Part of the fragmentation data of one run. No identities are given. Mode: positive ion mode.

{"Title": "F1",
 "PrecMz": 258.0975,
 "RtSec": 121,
 "productMz": [103.0642,196.1664,198.1415,200.0991,212.2685,215.0136,216.7893,223.0185,240.1605,241.1790],
 "relInt": [166,181,354,386,189,215,578,155,403,1000]}

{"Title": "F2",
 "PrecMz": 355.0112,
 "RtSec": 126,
 "productMz": [238.9943,247.1818,266.0564,266.9630,292.9858,294.9711,308.9960,310.0014,310.9940,336.9545],
 "relInt": [69,120,73,288,482,581,1000,355,430,721]}

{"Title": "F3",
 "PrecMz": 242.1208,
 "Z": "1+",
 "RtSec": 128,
 "productMz": [97.0979,107.1095,170.1007,182.1958,196.2067,200.1435,207.2108,214.1046,224.2003,242.1175],
 "relInt": [250,72,365,645,393,87,213,85,1000,112]}

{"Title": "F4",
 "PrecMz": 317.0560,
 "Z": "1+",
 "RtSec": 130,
 "productMz": [188.2134,255.1129,257.1227,271.0137,273.1980,275.0051,289.0081,290.6988,298.0458,299.0596],
 "relInt": [16,18,20,1000,21,15,440,15,17,691]}

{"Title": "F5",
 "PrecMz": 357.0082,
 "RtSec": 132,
 "productMz": [268.0556,295.0816,296.8487,310.9866,311.9121,313.1184,338.0433,339.1544,340.1750,347.7085],
 "relInt": [230,351,472,1000,321,442,212,898,296,354]}

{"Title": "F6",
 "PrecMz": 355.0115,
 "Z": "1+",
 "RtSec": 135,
 "productMz": [266.9668,284.9678,292.9734,294.8875,308.9370,310.0945,311.0091,323.1087,336.2603,337.0283],
 "relInt": [759,223,466,800,982,632,578,568,313,1000]}

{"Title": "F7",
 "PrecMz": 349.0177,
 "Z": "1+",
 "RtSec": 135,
 "productMz": [171.0426,187.0011,199.0490,215.0327,231.1130,233.0431,259.0222,261.0380,305.0279,349.0175],
 "relInt": [62,62,92,540,126,196,218,542,1000,972]}

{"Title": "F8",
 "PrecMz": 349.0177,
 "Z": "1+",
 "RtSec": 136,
 "productMz": [188.0615,231.0629,261.0112,289.1706,304.0881,304.9862,316.1749,331.1671,332.1056,340.3423],
 "relInt": [123,532,211,109,100,1000,123,197,86,484]}

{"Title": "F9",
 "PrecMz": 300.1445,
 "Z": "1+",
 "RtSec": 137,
 "productMz": [254.1601,255.0662,256.0416,268.1308,271.1642,272.1158,281.2868,282.1403,283.1368,285.1742],
 "relInt": [90,89,211,67,47,86,60,251,1000,78]}

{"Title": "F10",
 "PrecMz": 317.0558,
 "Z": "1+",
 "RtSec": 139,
 "productMz": [122.0382,201.0939,256.1579,256.9506,271.0074,288.2509,289.0021,298.1369,299.1180,317.0539],
 "relInt": [130,102,115,98,985,129,417,303,1000,163]}

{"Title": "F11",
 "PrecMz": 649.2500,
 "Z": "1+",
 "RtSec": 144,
 "productMz": [255.1127,283.1073,284.1156,285.1234,299.1390,301.1180,302.1263,303.1339,326.1261,413.1701],
 "relInt": [132,160,93,114,1000,434,88,106,83,96]}

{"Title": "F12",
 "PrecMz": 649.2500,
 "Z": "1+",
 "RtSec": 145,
 "productMz": [287.1162,299.1167,301.0934,427.2129,428.1903,531.1771,549.2665,605.3101,631.2613,632.2775],
 "relInt": [129,1000,281,343,162,329,128,497,430,257]}

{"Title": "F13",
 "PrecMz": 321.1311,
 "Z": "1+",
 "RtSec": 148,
 "productMz": [187.1459,233.1390,239.0683,261.1305,263.0408,275.1334,277.1798,289.1407,303.1989,304.1763],
 "relInt": [151,286,326,240,150,212,1000,291,935,185]}

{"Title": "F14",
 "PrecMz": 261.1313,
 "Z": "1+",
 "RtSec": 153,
 "productMz": [155.1752,173.1109,178.9611,201.0721,216.9349,228.1168,229.0605,242.2372,243.1933,244.2304],
 "relInt": [248,160,744,387,373,246,970,219,1000,185]}

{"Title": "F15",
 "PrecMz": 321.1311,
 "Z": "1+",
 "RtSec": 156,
 "productMz": [171.1529,187.0553,191.1274,233.0196,238.9942,261.1361,275.3061,277.1440,302.0851,303.2200],
 "relInt": [104,309,147,397,899,554,115,1000,124,580]}

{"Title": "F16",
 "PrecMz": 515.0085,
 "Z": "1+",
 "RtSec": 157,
 "productMz": [104.9921,186.9954,268.9985],
 "relInt": [358,1000,432]}

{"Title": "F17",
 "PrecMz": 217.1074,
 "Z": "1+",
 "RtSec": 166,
 "productMz": [111.0794,129.0956,155.0714,173.0781,176.0525,199.0804],
 "relInt": [112,94,931,1000,12,976]}

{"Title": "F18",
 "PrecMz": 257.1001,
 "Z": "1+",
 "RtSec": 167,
 "productMz": [121.1321,165.1443,183.1677,197.2032,213.1446,225.0808,227.0590,229.1879,239.1591,240.1686],
 "relInt": [134,140,201,260,122,257,110,123,1000,527]}

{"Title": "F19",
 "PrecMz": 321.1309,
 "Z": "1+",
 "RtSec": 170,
 "productMz": [133.0779,187.0689,195.0726,238.8872,247.0851,259.1153,261.0524,263.1294,277.1136,302.9259],
 "relInt": [109,399,324,127,102,130,358,161,295,1000]}

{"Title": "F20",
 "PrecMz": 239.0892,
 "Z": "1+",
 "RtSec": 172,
 "productMz": [133.1459,177.1098,179.0878,181.0985,193.1236,197.1430,203.1534,207.0456,221.0948,222.1832],
 "relInt": [315,103,65,102,114,76,90,136,1000,63]}

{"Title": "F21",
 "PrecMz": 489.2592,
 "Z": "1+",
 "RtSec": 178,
 "productMz": [327.2901,428.1242,429.0274,431.0242,445.0836,453.3145,458.2624,470.5518,471.3031,472.3846],
 "relInt": [326,208,389,217,206,575,214,408,1000,191]}

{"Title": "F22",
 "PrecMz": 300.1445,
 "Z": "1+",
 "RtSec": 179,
 "productMz": [199.1694,212.2633,232.2736,240.0113,247.1718,254.2239,272.2537,281.2778,282.2020,283.1028],
 "relInt": [48,34,25,47,31,44,75,51,308,1000]}

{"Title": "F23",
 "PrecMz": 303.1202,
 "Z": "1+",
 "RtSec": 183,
 "productMz": [106.1312,141.0532,163.1709,220.9355,243.0575,244.2299,257.2294,271.0614,285.2045,286.1967],
 "relInt": [156,213,170,529,1000,216,180,159,963,184]}

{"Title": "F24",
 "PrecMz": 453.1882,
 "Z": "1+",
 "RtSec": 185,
 "productMz": [210.1363,226.1513,227.2553,244.1244,393.0800,397.1618,417.1708,434.4990,435.3156,436.2458],
 "relInt": [393,190,203,180,326,113,125,191,1000,201]}

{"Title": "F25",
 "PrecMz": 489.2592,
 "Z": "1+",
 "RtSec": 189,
 "productMz": [327.2415,401.1650,415.2588,429.0497,430.0244,445.0151,453.2513,470.4830,471.3931,480.9674],
 "relInt": [185,335,354,338,226,326,334,386,1000,382]}

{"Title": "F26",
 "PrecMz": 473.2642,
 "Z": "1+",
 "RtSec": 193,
 "productMz": [357.2288,391.0474,413.1731,415.2784,428.8469,431.0409,437.1929,442.2585,455.1830,456.3412],
 "relInt": [226,182,502,474,355,205,365,166,1000,285]}

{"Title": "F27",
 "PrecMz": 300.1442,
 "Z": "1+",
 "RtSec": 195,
 "productMz": [168.0436,199.0407,215.2708,240.0491,241.1700,264.1704,268.0443,272.2812,282.2712,283.2234],
 "relInt": [98,81,127,99,122,83,76,74,1000,908]}

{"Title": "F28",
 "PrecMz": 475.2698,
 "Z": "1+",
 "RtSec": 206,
 "productMz": [303.1046,325.1808,351.2545,393.0159,415.1793,416.0813,416.7959,439.2910,443.2235,457.0519],
 "relInt": [277,159,179,183,1000,808,226,149,141,207]}

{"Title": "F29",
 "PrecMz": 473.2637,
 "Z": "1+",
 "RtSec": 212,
 "productMz": [175.0599,280.1234,306.8154,345.2701,349.2556,411.0496,413.0873,415.2314,455.2750,456.3555],
 "relInt": [73,154,261,337,340,230,235,1000,648,158]}

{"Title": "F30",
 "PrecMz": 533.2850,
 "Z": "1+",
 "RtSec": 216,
 "productMz": [399.0017,443.1833,447.9415,469.3205,473.1627,474.9117,497.2117,501.2437,514.5418,515.3995],
 "relInt": [30,163,31,666,358,55,31,1000,26,119]}

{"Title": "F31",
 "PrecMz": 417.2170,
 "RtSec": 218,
 "productMz": [91.0537,119.0555,120.0625,121.0325,127.0101,133.0077,278.0715,295.0315,296.0408,297.1636],
 "relInt": [38,1000,657,60,72,44,49,84,160,44]}

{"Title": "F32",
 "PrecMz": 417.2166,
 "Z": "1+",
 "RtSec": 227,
 "productMz": [91.0551,119.0612,120.0669,126.9922,133.0905,134.0311,277.0711,278.1016,295.1083,296.0968],
 "relInt": [30,1000,623,77,48,30,33,54,114,177]}

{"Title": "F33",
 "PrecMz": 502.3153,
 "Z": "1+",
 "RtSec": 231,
 "productMz": [119.1002,278.9975,295.2863,326.7468,373.0139,397.2729,415.2582,467.3861,484.2048,485.2348],
 "relInt": [55,42,41,39,217,45,1000,63,144,592]}

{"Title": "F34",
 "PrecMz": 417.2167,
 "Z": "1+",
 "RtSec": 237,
 "productMz": [119.0854,120.0887,121.0919,153.0409,190.8988,209.1341,239.1907,244.2520],
 "relInt": [1000,609,88,13,13,16,14,14]}

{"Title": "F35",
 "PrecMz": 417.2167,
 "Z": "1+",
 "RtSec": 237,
 "productMz": [91.0742,119.0661,120.0484,126.9868,133.0067,277.1007,278.1122,280.0455,295.0906,296.0915],
 "relInt": [30,1000,648,83,53,34,51,30,114,167]}

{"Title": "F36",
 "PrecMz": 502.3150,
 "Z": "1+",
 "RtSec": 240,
 "productMz": [118.9847,264.2831,295.0979,373.0845,397.2736,415.1804,416.2268,483.4760,484.2575,485.2544],
 "relInt": [52,24,23,188,35,1000,37,21,37,284]}

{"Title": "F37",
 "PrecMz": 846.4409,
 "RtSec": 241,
 "productMz": [375.0491,437.1995,438.2166,582.9836,712.1111,786.2600,788.5036,810.3705,827.3271,828.4930],
 "relInt": [772,441,392,389,724,422,357,543,331,1000]}

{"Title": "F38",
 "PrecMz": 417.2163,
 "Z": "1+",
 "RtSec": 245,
 "productMz": [91.0609,119.1044,120.0585,127.0079,133.0299,134.0197,277.0657,278.1626,295.1101,296.1064],
 "relInt": [35,1000,609,78,44,32,32,46,99,169]}

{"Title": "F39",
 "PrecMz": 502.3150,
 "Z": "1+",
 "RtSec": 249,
 "productMz": [119.1481,281.1246,295.0625,373.2050,415.2434,454.3442,457.2058,484.3364,485.3578,494.2273],
 "relInt": [87,31,68,132,1000,31,32,55,443,46]}

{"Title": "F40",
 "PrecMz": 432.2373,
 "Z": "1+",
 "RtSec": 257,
 "productMz": [297.2168,321.0657,323.0127,371.8449,378.3282,396.2746,397.1615,413.4231,414.3358,415.2399],
 "relInt": [33,48,36,41,92,1000,52,68,674,733]}

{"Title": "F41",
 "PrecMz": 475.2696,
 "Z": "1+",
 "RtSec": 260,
 "productMz": [119.0849,163.8864,171.0592,195.0390,215.1291,302.0394,303.1219,331.1200,357.1445,359.1143],
 "relInt": [337,306,206,1000,286,238,443,468,235,700]}

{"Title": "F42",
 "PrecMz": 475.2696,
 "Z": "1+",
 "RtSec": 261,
 "productMz": [303.0698,340.9968,359.1491,415.0108,416.1509,417.1385,429.2759,433.3128,457.2629,458.3506],
 "relInt": [412,236,417,877,555,442,358,197,1000,260]}

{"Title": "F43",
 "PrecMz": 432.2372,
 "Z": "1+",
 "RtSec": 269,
 "productMz": [319.0481,320.9926,322.8758,378.2826,387.2040,395.2946,396.2992,413.2686,414.3246,415.3076],
 "relInt": [33,99,43,97,46,38,1000,50,744,543]}

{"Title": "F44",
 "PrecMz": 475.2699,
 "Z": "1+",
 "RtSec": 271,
 "productMz": [341.1986,415.0739,416.2339,417.2298,429.2538,430.2688,438.8839,456.7332,457.4030,458.3937],
 "relInt": [179,1000,785,357,182,303,182,342,815,193]}

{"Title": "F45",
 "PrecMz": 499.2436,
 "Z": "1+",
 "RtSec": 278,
 "productMz": [377.3799,409.3681,417.1737,439.1824,441.0294,455.0809,463.1788,467.4500,481.3591,482.4097],
 "relInt": [1000,533,194,624,385,190,417,813,613,729]}

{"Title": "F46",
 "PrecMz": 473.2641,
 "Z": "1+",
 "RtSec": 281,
 "productMz": [329.1894,413.0670,414.7750,415.4247,428.7976,437.1833,441.2554,454.4723,455.3073,456.2902],
 "relInt": [336,497,448,187,174,500,196,457,1000,448]}

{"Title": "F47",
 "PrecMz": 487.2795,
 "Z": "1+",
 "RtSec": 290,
 "productMz": [114.1456,128.9536,164.9207,200.1631,256.7693,333.1660,357.1547,371.1622,401.9795,469.3134],
 "relInt": [95,120,139,96,103,97,97,1000,104,120]}

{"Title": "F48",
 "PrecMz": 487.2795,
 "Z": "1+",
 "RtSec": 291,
 "productMz": [367.2057,405.1013,411.0441,426.4134,427.2832,429.3552,442.8915,451.3798,468.3200,469.3329],
 "relInt": [182,268,275,200,475,396,238,304,187,1000]}

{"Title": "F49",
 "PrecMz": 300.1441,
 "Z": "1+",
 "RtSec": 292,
 "productMz": [199.0774,239.2151,240.0610,244.0903,258.9606,270.1865,271.2184,281.2557,282.2650,283.2229],
 "relInt": [89,38,86,1000,45,99,81,54,536,177]}

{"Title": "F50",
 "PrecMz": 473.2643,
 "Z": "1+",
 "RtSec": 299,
 "productMz": [357.2134,371.2618,388.0852,411.4121,412.7312,415.2251,429.1292,437.2647,454.3384,455.2601],
 "relInt": [150,142,175,135,554,298,203,215,326,1000]}

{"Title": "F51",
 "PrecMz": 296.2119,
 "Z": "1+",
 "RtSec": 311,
 "productMz": [163.1020,204.1101,205.1123,222.1210,223.1230,243.2089,262.0495,272.8384,278.2176,279.2317],
 "relInt": [150,183,311,422,1000,130,122,146,129,517]}

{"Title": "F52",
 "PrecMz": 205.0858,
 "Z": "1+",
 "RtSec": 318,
 "productMz": [102.9869,161.0967,162.0994,163.1027,166.9182,176.1149],
 "relInt": [180,321,1000,621,167,333]}

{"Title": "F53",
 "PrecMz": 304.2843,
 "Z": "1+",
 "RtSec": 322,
 "productMz": [74.0557,118.1506,122.0555,244.9779,256.2606,286.2774,287.1666],
 "relInt": [68,71,1000,13,220,230,149]}

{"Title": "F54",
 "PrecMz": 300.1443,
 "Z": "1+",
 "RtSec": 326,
 "productMz": [194.1830,197.2444,199.1180,240.0810,243.0029,258.0100,258.9584,271.2487,282.2921,283.2614],
 "relInt": [106,76,97,240,104,123,155,148,1000,544]}

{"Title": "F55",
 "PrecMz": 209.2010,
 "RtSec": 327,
 "productMz": [123.0449,133.1021,148.9916,153.1158,167.0039,167.8537,181.1101,189.1989,191.0646,192.0133],
 "relInt": [17,17,1000,25,496,23,25,36,937,16]}

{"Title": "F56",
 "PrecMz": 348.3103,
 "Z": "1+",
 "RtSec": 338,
 "productMz": [122.0490,166.1571,256.2648,268.3256,300.2900,312.1919,329.3107,330.2850,331.2748,348.3132],
 "relInt": [59,80,263,18,147,15,17,145,15,1000]}

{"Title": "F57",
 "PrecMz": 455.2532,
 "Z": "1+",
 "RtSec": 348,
 "productMz": [347.3260,355.6580,356.2625,395.1890,397.1554,411.0844,419.1872,437.1669,438.3286,446.8908],
 "relInt": [80,1000,222,196,153,58,78,442,86,66]}

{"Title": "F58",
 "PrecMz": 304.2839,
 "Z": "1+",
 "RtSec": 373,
 "productMz": [106.1409,118.0876,122.0162,242.2520,256.2615,260.2166,286.2259,286.9351],
 "relInt": [16,52,523,16,1000,20,326,26]}

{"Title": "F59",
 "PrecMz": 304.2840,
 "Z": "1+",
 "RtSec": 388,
 "productMz": [74.0683,86.0242,104.1274,118.0181,122.0478,240.1426,256.2604,286.2538,287.1569,304.2795],
 "relInt": [72,37,27,40,596,51,1000,683,33,765]}

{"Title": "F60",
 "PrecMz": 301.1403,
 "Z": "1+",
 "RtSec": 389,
 "productMz": [86.0669,104.0727,240.1753,241.1797,245.0616,255.1738,259.1741,265.1648,282.3263,283.2676],
 "relInt": [128,99,353,370,449,252,112,98,1000,837]}

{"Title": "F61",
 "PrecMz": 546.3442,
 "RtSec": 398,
 "productMz": [104.1067,105.1100,133.0858,184.0732,185.0768,186.0776,291.2318,527.3323,528.3346,546.3450],
 "relInt": [410,96,28,1000,238,42,20,237,66,130]}

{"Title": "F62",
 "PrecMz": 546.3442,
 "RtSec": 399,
 "productMz": [184.0617,185.0517,527.3042,528.2487,529.2771],
 "relInt": [211,54,1000,140,95]}

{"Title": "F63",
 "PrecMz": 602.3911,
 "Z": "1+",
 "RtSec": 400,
 "productMz": [415.2308,416.3014,502.8303,542.3119,543.1908,544.3467,572.0419,584.4491,585.4329,593.8037],
 "relInt": [17,22,126,109,69,1000,13,86,215,23]}

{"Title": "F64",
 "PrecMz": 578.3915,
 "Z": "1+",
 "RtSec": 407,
 "productMz": [104.1066,184.0730,288.2831,298.0122,395.1851,399.1169,485.1118,519.1803,520.3329,522.2377],
 "relInt": [1000,553,86,92,94,77,75,78,156,89]}

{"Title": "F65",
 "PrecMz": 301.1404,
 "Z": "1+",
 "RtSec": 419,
 "productMz": [173.2034,190.9481,242.9421,244.2440,245.1086,254.3191,259.0756,260.0305,282.2750,283.2852],
 "relInt": [54,42,58,169,178,1000,45,42,247,388]}

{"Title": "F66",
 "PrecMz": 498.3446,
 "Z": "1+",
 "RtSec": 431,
 "productMz": [125.0404,184.0661,185.0651,186.0557,478.4664,479.3557,480.3515,498.3423],
 "relInt": [14,1000,383,176,26,999,645,16]}

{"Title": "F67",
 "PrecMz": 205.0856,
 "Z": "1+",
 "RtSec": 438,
 "productMz": [95.9982],
 "relInt": [1000]}

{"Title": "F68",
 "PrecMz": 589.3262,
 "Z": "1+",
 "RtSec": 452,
 "productMz": [485.2572,518.3348,529.3173,531.2592,532.0245,553.4460,554.3993,570.7823,571.4395,572.4908],
 "relInt": [61,143,64,1000,55,70,54,180,316,54]}

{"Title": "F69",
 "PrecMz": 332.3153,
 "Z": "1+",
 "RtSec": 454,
 "productMz": [74.0047,118.0872,122.0863,270.2780,284.2646,296.3018,313.2932,314.3099,315.0198,332.3179],
 "relInt": [24,29,256,69,604,25,26,302,30,1000]}

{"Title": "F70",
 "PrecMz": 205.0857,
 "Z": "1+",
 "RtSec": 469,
 "productMz": [158.9801,199.8994],
 "relInt": [1000,833]}

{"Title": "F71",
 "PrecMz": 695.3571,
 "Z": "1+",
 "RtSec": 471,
 "productMz": [184.0848,185.1208,613.1254,635.4167,637.3688,639.3654,658.5082,659.2778,677.3626,678.5311],
 "relInt": [960,207,136,164,319,915,170,284,1000,388]}

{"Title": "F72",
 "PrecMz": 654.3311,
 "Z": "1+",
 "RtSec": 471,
 "productMz": [104.1063,184.0733,371.9880,463.2175,525.1762,565.3680,577.7247,581.2426,590.4100,637.3132],
 "relInt": [86,1000,51,181,62,50,46,241,58,88]}

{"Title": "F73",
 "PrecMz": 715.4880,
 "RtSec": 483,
 "productMz": [104.1067,184.0737,283.2621,284.2667,319.1900,655.4157,657.3667,657.9515,658.2817,669.4341],
 "relInt": [213,528,145,138,104,200,100,84,1000,81]}

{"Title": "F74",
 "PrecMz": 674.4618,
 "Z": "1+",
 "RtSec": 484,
 "productMz": [104.1067,184.0733,323.1854,445.2689,490.3550,491.3657,504.3391,615.3535,671.3776,672.3805],
 "relInt": [196,1000,65,210,48,101,171,62,283,335]}

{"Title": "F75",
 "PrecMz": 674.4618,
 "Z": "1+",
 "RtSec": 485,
 "productMz": [504.4443,527.2502,545.2165,583.3027,600.7228,601.3807,615.3554,639.4180,655.8717,657.2732],
 "relInt": [42,97,1000,184,235,954,55,272,58,864]}

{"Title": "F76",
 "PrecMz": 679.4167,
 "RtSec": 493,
 "productMz": [184.1569,401.2720,576.5364,594.2347,619.2897,621.3680,622.3629,635.5903,661.4182,662.4734],
 "relInt": [75,109,69,115,69,247,70,127,385,1000]}

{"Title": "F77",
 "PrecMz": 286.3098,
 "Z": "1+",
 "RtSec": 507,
 "productMz": [102.1176,177.0823,201.9595,226.1944,227.1698,240.0733,245.0526,249.9592,268.2775,269.2213],
 "relInt": [38,120,52,31,87,31,28,26,1000,156]}

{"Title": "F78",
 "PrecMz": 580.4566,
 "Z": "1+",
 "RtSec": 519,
 "productMz": [209.0877,265.1454,304.2675,321.2217,398.2567,561.5101,562.5169,571.1876,571.9820],
 "relInt": [11,56,20,1000,14,21,18,129,26]}

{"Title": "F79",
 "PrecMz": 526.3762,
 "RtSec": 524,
 "productMz": [184.0495,185.0657,186.1012,327.2065,466.1901,468.2241,506.3382,507.3803,508.3750,509.3774],
 "relInt": [528,272,165,82,32,36,49,141,1000,189]}

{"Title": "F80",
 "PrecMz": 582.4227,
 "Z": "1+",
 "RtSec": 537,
 "productMz": [104.1067,184.0731,283.2625,298.0138,321.2052,322.2094,506.3548,524.3707,526.2525,555.8008],
 "relInt": [654,1000,641,125,508,627,105,997,173,91]}

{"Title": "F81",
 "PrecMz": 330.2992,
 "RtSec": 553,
 "productMz": [87.0518,148.1726,186.0742,244.2408,245.1727,256.2498,270.2626,272.2717,312.2916,313.2255],
 "relInt": [236,23,27,350,10,32,1000,10,66,14]}

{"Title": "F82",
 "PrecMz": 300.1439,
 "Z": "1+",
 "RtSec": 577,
 "productMz": [117.1404,184.8861,199.0114,224.9494,241.1707,258.1183,264.0398,272.3054,281.2275,283.2468],
 "relInt": [41,45,80,56,76,51,139,1000,79,617]}

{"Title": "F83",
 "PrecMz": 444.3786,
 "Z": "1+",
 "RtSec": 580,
 "productMz": [171.1903,185.1533,189.9047,300.1436,312.2573,324.3240,325.3304,360.2549,380.4588],
 "relInt": [96,1000,100,145,83,185,258,114,105]}

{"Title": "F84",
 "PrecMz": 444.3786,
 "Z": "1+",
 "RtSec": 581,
 "productMz": [185.1442,305.3317,384.0094,386.0556,386.8387,408.1818,409.1566,416.4277,426.2466,427.3491],
 "relInt": [587,196,450,327,182,200,185,285,845,1000]}

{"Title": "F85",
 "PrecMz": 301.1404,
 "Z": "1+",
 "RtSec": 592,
 "productMz": [240.2637,241.1004,245.1686,255.2375,265.1907,271.2599,282.3014,283.2462,283.9958,292.3464],
 "relInt": [174,248,495,325,147,149,937,1000,161,157]}

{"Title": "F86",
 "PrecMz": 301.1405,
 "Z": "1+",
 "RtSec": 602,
 "productMz": [219.1793,240.2575,241.0249,242.9286,245.1063,256.1996,259.1171,272.2711,282.3380,283.2651],
 "relInt": [177,871,308,317,709,216,279,716,578,1000]}

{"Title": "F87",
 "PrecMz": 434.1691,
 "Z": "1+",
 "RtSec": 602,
 "productMz": [93.0692,98.9844,114.9903,128.9537,163.0609,197.9745,237.0791,376.2279,415.3565,416.3533],
 "relInt": [42,64,45,50,165,45,1000,70,105,70]}

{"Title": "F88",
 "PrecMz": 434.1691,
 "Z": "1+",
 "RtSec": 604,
 "productMz": [237.0739,311.1656,374.0851,376.1410,385.1072,405.4014,415.4884,416.4972,417.1547],
 "relInt": [299,15,14,15,1000,18,55,87,261]}

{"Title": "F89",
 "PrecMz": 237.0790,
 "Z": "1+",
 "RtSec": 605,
 "productMz": [104.0415,105.0973,137.0441,159.1298,176.9845,179.1689,191.0645,196.0578,201.2392,219.2015],
 "relInt": [576,93,82,96,100,100,82,237,100,1000]}

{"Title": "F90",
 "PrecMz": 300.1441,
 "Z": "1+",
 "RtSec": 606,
 "productMz": [90.0974,199.0904,225.1665,242.2606,258.2599,258.9648,268.3202,271.3024,281.7256,283.2914],
 "relInt": [117,159,133,152,205,255,463,371,860,1000]}

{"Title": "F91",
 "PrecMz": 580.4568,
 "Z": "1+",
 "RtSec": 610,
 "productMz": [221.1238,237.1482,265.0910,304.2347,321.0934,523.5480,524.3336,561.4269,562.4097,563.3193],
 "relInt": [61,290,1000,70,205,53,218,162,189,53]}

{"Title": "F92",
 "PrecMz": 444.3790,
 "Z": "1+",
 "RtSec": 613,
 "productMz": [185.1616,270.2923,324.3812,325.3633,341.0187,358.9901,385.9876,425.4959,426.2948,427.2864],
 "relInt": [1000,93,108,99,61,133,65,65,144,144]}

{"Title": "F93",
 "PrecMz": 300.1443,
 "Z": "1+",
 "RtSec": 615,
 "productMz": [86.1160,167.9522,239.8504,241.3008,242.0338,254.2739,272.2854,281.2222,282.2162,283.2639],
 "relInt": [87,69,125,69,95,129,466,178,1000,439]}

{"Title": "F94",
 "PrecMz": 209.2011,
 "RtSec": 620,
 "productMz": [135.0160,139.0863,149.0000,163.1058,166.0112,166.9843,173.0608,181.2000,182.1816,191.0249],
 "relInt": [11,126,1000,16,17,472,15,11,103,841]}

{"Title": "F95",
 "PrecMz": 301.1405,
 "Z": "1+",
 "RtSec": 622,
 "productMz": [171.0044,239.8540,242.9706,245.1071,258.1172,259.1425,272.2867,273.3124,282.2231,283.2426],
 "relInt": [247,247,174,788,227,179,426,284,1000,936]}

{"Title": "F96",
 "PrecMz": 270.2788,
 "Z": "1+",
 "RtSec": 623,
 "productMz": [115.1012,158.1393,184.2155,195.1494,211.2550,227.1715,229.0650,233.2736,252.2557,253.2965],
 "relInt": [153,143,289,232,223,190,178,172,963,1000]}

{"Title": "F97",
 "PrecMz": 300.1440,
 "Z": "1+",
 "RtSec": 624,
 "productMz": [214.9590,239.9649,242.0529,257.1333,264.1349,271.2617,272.3387,281.2500,282.2885,283.2065],
 "relInt": [85,184,45,78,52,124,98,110,1000,297]}

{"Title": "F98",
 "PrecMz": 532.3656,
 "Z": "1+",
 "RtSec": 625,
 "productMz": [396.3425,472.2490,473.6932,476.2289,486.4547,495.3813,496.2946,513.4369,514.3885,515.3578],
 "relInt": [450,176,240,293,199,415,319,1000,850,315]}

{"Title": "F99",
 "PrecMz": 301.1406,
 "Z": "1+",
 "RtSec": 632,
 "productMz": [170.9272,240.1858,240.9632,242.2873,244.2401,245.0420,255.0398,282.2947,283.2855,301.1435],
 "relInt": [33,69,38,39,33,71,34,281,187,1000]}

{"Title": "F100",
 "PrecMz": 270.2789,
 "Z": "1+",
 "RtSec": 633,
 "productMz": [124.0880,210.0566,211.1144,212.8877,226.1457,228.2394,234.2011,252.1948,253.1957,270.2830],
 "relInt": [84,284,211,118,86,204,82,1000,429,833]}

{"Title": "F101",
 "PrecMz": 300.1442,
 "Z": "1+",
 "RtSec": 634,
 "productMz": [199.0905,219.2682,240.1425,257.2130,264.0520,265.1291,268.2701,272.3202,282.2457,283.2221],
 "relInt": [53,34,94,48,47,29,587,160,1000,299]}

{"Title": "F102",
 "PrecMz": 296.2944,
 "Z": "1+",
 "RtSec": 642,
 "productMz": [100.1096,198.1529,226.1726,240.2720,254.2942,261.2455,268.2460,278.2585,279.2824,279.8978],
 "relInt": [1000,38,37,38,32,579,39,67,816,32]}

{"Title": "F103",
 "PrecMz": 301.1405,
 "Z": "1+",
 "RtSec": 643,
 "productMz": [189.2363,227.1808,240.1612,241.0852,243.0318,245.1035,265.2120,268.3203,269.3206,283.2364],
 "relInt": [44,76,139,176,61,94,62,1000,382,300]}

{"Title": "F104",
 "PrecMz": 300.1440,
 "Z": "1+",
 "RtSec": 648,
 "productMz": [200.1882,223.1844,239.9165,242.1807,257.2217,268.2440,272.2364,281.2393,282.2700,283.1308],
 "relInt": [211,164,625,211,113,436,496,365,1000,430]}

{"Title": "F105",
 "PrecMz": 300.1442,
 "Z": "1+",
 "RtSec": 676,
 "productMz": [142.0056,170.1332,198.9435,240.0309,240.9705,254.1102,255.2566,268.2496,281.1827,283.2328],
 "relInt": [180,161,117,391,128,387,187,242,238,1000]}

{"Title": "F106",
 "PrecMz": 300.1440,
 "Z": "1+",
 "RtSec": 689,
 "productMz": [211.2442,212.2708,214.8166,232.1476,240.0737,241.2094,268.1977,272.3170,282.1719,283.1360],
 "relInt": [161,117,119,154,327,136,122,645,513,1000]}

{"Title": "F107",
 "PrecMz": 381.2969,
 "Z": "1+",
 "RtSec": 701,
 "productMz": [235.0632,295.7805,296.6967,321.1148,323.0664,325.1357,345.1528,363.1526,364.1134,381.2982],
 "relInt": [107,98,98,145,344,101,132,984,220,1000]}

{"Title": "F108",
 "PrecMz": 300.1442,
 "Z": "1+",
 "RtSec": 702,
 "productMz": [161.1856,168.1801,198.2036,240.1035,241.9793,259.1111,263.2487,271.2584,282.2115,283.0869],
 "relInt": [139,153,144,252,159,165,190,219,1000,827]}

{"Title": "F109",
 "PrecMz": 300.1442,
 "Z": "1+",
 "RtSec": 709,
 "productMz": [168.1194,199.0324,222.0179,240.1820,254.1891,258.9439,268.3281,281.3053,282.2906,283.2301],
 "relInt": [275,166,196,996,930,147,166,323,756,1000]}

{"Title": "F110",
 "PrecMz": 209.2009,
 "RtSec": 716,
 "productMz": [139.1515,149.0113,167.0323,181.1905,182.2348,191.0167],
 "relInt": [114,1000,380,11,117,852]}

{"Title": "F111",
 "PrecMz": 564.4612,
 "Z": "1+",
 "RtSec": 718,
 "productMz": [271.2766,288.3303,321.2430,322.2209,382.2640,546.4589,547.4261],
 "relInt": [127,43,561,34,26,1000,118]}

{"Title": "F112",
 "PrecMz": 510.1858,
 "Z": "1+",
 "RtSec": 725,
 "productMz": [237.0802,238.0773,239.0706,311.1905,313.1448,460.3560,461.1305,461.9142,492.5463],
 "relInt": [146,63,148,11,25,61,1000,10,11]}

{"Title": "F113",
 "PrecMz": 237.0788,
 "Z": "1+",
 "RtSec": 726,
 "productMz": [123.1543,157.1166,159.0633,171.1743,177.1027,179.0890,201.2261,209.0090,218.2023,219.1689],
 "relInt": [164,197,230,267,91,193,110,128,339,1000]}

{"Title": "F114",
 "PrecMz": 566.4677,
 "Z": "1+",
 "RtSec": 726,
 "productMz": [270.2794,271.2827,272.2860,321.2064,322.2098,547.4563,548.4598,566.4688],
 "relInt": [564,611,51,142,191,172,38,1000]}

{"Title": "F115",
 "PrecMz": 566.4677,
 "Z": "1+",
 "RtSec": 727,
 "productMz": [270.2933,271.2838,272.2727,321.1845,322.2094,547.4515,548.4277],
 "relInt": [953,1000,108,185,243,668,188]}

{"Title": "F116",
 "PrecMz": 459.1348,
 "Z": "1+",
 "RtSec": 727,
 "productMz": [149.0447,163.0604,181.0709,221.0842,237.0792,266.9984,281.0508,285.0098,299.0616,355.0698],
 "relInt": [38,190,21,126,1000,29,61,28,26,98]}

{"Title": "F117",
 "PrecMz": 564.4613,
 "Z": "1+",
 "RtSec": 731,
 "productMz": [265.2322,270.2823,288.2632,321.2088,382.2041,546.4559,547.3600],
 "relInt": [24,1000,11,273,53,527,34]}

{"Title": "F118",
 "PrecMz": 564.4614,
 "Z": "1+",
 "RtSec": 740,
 "productMz": [270.2590,288.3030,321.1808,382.3058,507.4738,508.4698,545.5582,546.4619,547.4131,564.4637],
 "relInt": [665,17,210,56,31,33,20,289,85,1000]}

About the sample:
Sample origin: Homo sapiens
Study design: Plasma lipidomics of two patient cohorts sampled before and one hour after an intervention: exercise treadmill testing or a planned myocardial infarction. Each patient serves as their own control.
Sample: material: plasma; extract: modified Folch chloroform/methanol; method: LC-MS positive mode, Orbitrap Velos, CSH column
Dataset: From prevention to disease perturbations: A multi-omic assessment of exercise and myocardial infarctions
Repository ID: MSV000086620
